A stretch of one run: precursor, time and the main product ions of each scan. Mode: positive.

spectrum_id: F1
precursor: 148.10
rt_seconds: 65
mz: [55.90, 61.90, 66.01, 72.90, 92.01, 101.99, 129.97]
rel_int: [328, 690, 712, 843, 421, 443, 1000]

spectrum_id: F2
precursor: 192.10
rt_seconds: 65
mz: [55.91, 56.91, 65.01, 72.90, 86.91, 91.01, 92.01, 100.88, 103.00, 119.00, 130.87]
rel_int: [788, 486, 47, 1000, 55, 279, 112, 323, 119, 192, 201]

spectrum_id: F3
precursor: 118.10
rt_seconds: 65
mz: [55.91, 56.91, 57.91, 58.04, 58.91, 59.04, 59.90, 71.89, 72.90, 76.89, 98.92]
rel_int: [903, 118, 520, 698, 265, 60, 479, 266, 1000, 344, 94]

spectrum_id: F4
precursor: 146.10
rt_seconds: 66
mz: [55.03, 55.91, 56.91, 59.90, 60.91, 71.89, 72.90, 86.90, 89.90, 100.88, 100.90, 100.91, 101.92, 104.90, 145.99]
rel_int: [66, 1000, 287, 456, 166, 85, 358, 42, 127, 90, 112, 248, 170, 69, 135]

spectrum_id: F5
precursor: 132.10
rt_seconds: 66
mz: [55.91, 56.02, 56.90, 57.00, 58.00, 61.89, 71.89, 72.90, 73.90, 86.02, 87.97, 89.90, 90.90, 113.91, 131.90, 132.00]
rel_int: [504, 61, 173, 61, 205, 64, 274, 1000, 359, 112, 126, 192, 385, 633, 93, 62]

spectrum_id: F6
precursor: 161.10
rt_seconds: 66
mz: [55.91, 56.90, 56.91, 56.94, 57.90, 58.91, 72.90, 73.90, 74.90, 77.00, 84.92, 119.88, 124.84, 161.00]
rel_int: [332, 56, 42, 433, 183, 85, 395, 96, 304, 65, 1000, 81, 207, 94]

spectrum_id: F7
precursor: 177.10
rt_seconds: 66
mz: [55.91, 56.91, 71.89, 72.90, 73.90, 89.90, 96.92, 114.93, 116.87, 117.88, 124.91, 128.90, 148.95, 176.99, 177.00]
rel_int: [806, 162, 215, 1000, 33, 240, 517, 41, 66, 432, 68, 43, 42, 51, 41]

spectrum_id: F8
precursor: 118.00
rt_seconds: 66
mz: [55.74, 55.91, 56.91, 57.91, 58.04, 58.91, 59.04, 59.90, 71.89, 72.90, 76.89, 89.90, 98.91, 118.03, 118.05]
rel_int: [57, 797, 101, 312, 428, 88, 205, 250, 478, 1000, 125, 153, 57, 228, 62]

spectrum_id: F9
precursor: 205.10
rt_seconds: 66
mz: [55.91, 56.91, 72.90, 96.91, 97.92, 100.89, 113.91, 117.88, 145.86]
rel_int: [565, 440, 528, 68, 102, 1000, 147, 75, 166]

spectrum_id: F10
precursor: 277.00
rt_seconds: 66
mz: [55.91, 56.91, 72.90, 128.81, 129.81, 172.78, 184.78]
rel_int: [1000, 202, 343, 455, 305, 176, 727]

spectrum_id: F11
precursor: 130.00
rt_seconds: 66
mz: [52.00, 55.91, 56.02, 59.90, 60.95, 71.89, 72.90, 73.98, 77.00, 84.00, 84.04, 88.94, 101.99, 128.00]
rel_int: [373, 949, 559, 1000, 45, 243, 343, 49, 252, 474, 421, 162, 232, 325]

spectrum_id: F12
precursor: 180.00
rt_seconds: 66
mz: [54.92, 55.91, 57.91, 89.90, 99.92, 180.03]
rel_int: [61, 372, 63, 236, 248, 1000]

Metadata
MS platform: ABI Sciex 5600 TripleTOF
Study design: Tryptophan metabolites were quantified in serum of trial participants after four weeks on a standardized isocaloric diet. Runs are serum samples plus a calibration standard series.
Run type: standard
Material: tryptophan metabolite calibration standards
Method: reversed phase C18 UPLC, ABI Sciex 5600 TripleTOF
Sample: chromatography: Reversed phase; ACQUITY UPLC BEH C18 (100 x 2.1mm,1.7um); diluted factor: 1
Dataset: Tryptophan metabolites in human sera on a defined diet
